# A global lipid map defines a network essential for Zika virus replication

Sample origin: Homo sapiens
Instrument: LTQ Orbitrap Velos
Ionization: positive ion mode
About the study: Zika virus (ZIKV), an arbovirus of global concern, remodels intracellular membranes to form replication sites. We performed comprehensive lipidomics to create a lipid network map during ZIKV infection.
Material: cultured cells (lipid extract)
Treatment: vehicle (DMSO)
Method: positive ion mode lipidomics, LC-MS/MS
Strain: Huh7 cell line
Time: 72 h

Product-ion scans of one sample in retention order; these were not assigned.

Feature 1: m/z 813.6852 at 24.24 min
184.0999 100
628.6188 24
650.7592 10
651.7256 48
753.6829 9
795.7690 19
796.7576 8

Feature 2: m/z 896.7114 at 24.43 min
183.9875 100
632.5140 4
711.7225 14
836.7947 5
837.6437 4
838.7175 19

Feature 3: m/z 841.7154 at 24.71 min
184.0421 100
656.6599 5
781.7116 11
823.7495 25

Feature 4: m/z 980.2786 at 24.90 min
266.9617 16
281.1761 41
282.7245 7
299.0369 25
325.1086 6
341.0156 36
355.1604 39
359.1451 12
415.0437 9
429.1175 100
503.0953 89
646.6840 5
847.9252 7
921.8711 8
922.8558 8
940.6747 6
961.9239 12
963.1147 20

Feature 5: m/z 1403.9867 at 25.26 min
706.7837 24
825.5282 98
827.2489 13
840.3821 30
843.5574 100
868.5762 19
877.5328 25
1147.7600 64
1353.2140 15
1360.2637 41

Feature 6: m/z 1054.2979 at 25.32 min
281.0303 39
282.0773 13
285.0551 12
300.3723 8
355.1554 100
356.1021 59
359.9954 9
429.2224 27
430.1166 28
477.4983 10
503.3657 26
504.3676 15
799.8040 9
803.7423 12
819.8689 15
891.8555 10
922.4096 14
1038.1379 33

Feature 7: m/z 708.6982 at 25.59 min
327.2219 6
409.3693 4
425.4028 5
442.4677 4
509.0411 4
585.3178 13
632.7954 64
650.6880 100
663.5210 29
673.7787 13
689.7797 5
690.7252 29
691.4347 19

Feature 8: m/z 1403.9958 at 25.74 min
550.7507 8
552.6799 22
577.5897 10
689.4924 28
737.7271 21
826.0054 57
826.8020 17
827.5083 24
843.5673 22
852.4203 13
853.6567 100
854.6830 42
855.8152 19
882.6769 18
1086.9993 21
1330.5864 14
1342.1292 19
1344.9418 7

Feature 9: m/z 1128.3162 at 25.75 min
281.0317 15
325.1388 12
341.1425 12
355.1851 30
356.0811 20
429.2114 49
430.1204 24
502.8700 13
504.3065 13
651.9655 6
872.2220 8
877.7233 10
1025.6926 7
1064.7400 7
1076.2776 7
1111.0992 100
1111.9778 63
1113.7888 7

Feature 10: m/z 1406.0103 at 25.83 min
428.4266 57
809.7375 61
811.6737 74
826.5720 87
828.4989 31
831.5577 45
836.6489 100
853.7728 43
1316.3243 34
1337.5034 97
1345.0033 59
1345.9005 54
1371.3035 27
1388.0311 49

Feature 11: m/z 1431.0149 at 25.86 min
547.6844 9
577.6876 9
578.5824 48
579.7844 21
580.6694 25
581.7258 6
836.5957 7
852.5399 34
853.5541 100
854.5635 99
855.6548 50
856.7711 7
857.4823 10
1038.8712 6
1372.6888 10
1394.9775 5
1401.2106 5
1414.3357 14

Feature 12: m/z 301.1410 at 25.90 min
106.0793 14
175.1887 22
189.1976 41
191.2464 9
205.2543 32
209.2261 22
245.2652 100
259.0584 57
266.1595 21

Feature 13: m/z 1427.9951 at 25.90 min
95.0854 6
256.9593 12
265.2519 4
274.9697 100
577.5203 94
851.4773 5

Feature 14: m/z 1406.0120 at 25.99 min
561.6309 31
601.6136 80
825.7637 27
847.7062 51
852.7715 79
854.6096 36
855.7838 20
859.5333 57
1120.4801 24
1163.9282 39
1348.1014 21
1364.1171 100
1371.4824 64
1388.0872 89
1389.3914 78

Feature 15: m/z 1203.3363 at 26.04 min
266.9620 22
268.9867 19
281.1396 39
325.1012 16
341.0255 34
342.0669 18
355.0901 58
356.2194 24
357.1245 31
429.0862 100
430.1526 36
430.9897 47
503.1131 43
504.2891 29
505.1180 32
1171.2085 27
1186.0272 47
1186.8259 49

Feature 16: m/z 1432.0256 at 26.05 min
577.6992 26
578.6738 45
579.6906 50
580.5255 11
835.6995 19
839.7191 15
851.5527 25
852.5532 71
853.6211 71
854.6971 100
855.6696 58
857.5825 14
877.6300 16
1020.5540 11
1294.2640 10
1361.6946 14
1374.2289 15
1414.2168 13

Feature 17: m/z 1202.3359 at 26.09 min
281.1139 36
282.1112 21
299.2004 14
355.1119 100
356.0700 18
359.1126 11
369.1676 14
416.1133 14
429.1129 92
430.1462 45
503.0082 51
504.2228 16
896.0093 12
1092.5166 14
1170.6310 11
1184.9276 93
1186.0077 77
1186.9105 29

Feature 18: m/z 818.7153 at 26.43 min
517.5309 4
518.5379 11
519.5383 37
520.5373 75
521.5352 47
545.5417 35
546.5485 100
547.5453 85
548.5439 53
549.5383 36
573.5884 21
574.5770 64
575.5663 50
576.5502 6
782.7721 7
783.7832 14
800.7596 47
801.7726 89

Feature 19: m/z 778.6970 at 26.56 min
479.5157 14
481.5357 12
493.5139 25
505.5812 4
507.5244 100
508.1713 6
509.6047 6
519.5489 22
521.5885 17
533.5503 19
535.5622 47
547.5656 23
561.6046 16
575.5814 5
743.7062 18
760.9929 5
761.7898 21

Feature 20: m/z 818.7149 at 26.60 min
519.5347 25
520.5591 49
521.5406 44
522.5452 24
523.5290 16
545.5847 37
546.5800 83
547.5609 100
548.5510 88
549.5575 68
573.5964 19
574.5705 44
575.5977 45
576.6295 13
577.6000 10
783.7729 18
800.8240 34
801.7971 77

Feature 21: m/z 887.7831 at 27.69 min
561.6783 5
562.6319 7
564.5824 5
573.6006 5
574.5947 6
575.6353 7
576.5958 15
587.5878 21
588.6044 44
589.6387 28
590.5917 49
600.6006 7
601.6376 25
602.6042 47
615.6715 9
616.6376 25
852.8182 13
870.8160 100

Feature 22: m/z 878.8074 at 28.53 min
552.6151 4
553.6492 5
576.6611 13
577.6110 38
578.6166 89
579.5869 100
580.5948 5
603.6524 10
604.6528 34
605.6100 42
606.6267 19
607.6214 20
861.8511 24

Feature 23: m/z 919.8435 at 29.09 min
576.7529 13
591.6985 51
592.7195 50
603.6416 35
604.7274 32
609.6642 16
619.8165 53
620.7067 95
631.6246 41
632.7527 76
634.6434 12
635.7468 21
637.8165 20
638.8004 12
648.6884 13
885.1232 15
902.9452 100
919.8385 96

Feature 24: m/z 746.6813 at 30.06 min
128.0843 14
182.2104 13
184.0738 100
264.1930 14
323.3399 16
366.9577 15
448.8991 14
457.9269 15
463.2191 19
465.2528 13
513.6098 19
554.0223 17
671.4594 22

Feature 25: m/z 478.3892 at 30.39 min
149.1195 5
240.9557 7
347.9466 7
391.3037 100
405.3878 5
418.3488 16
419.2353 6
420.2079 8
421.2440 4
437.2992 5
447.4173 11
460.4449 14
461.3745 18

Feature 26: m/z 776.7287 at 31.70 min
369.4047 100
591.6183 12
759.7770 20

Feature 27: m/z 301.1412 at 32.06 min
106.0865 64
108.0195 40
115.9849 43
126.1352 38
138.8679 39
284.2963 100

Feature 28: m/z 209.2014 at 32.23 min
139.0770 13
148.9676 100
166.9539 53
182.1953 11
190.9505 88

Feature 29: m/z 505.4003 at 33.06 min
112.1212 52
121.0282 73
343.1302 96
410.4925 52
443.6894 51
445.1969 100
478.9685 54

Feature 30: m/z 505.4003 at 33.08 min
193.0973 18
347.2189 18
354.9198 29
385.1425 14
387.2614 31
388.4464 15
389.3968 44
432.0078 13
445.3606 48
446.3894 16
447.3638 93
461.3464 23
463.2548 42
469.5642 47
487.4587 44
488.5303 100
496.7524 45
497.5199 13
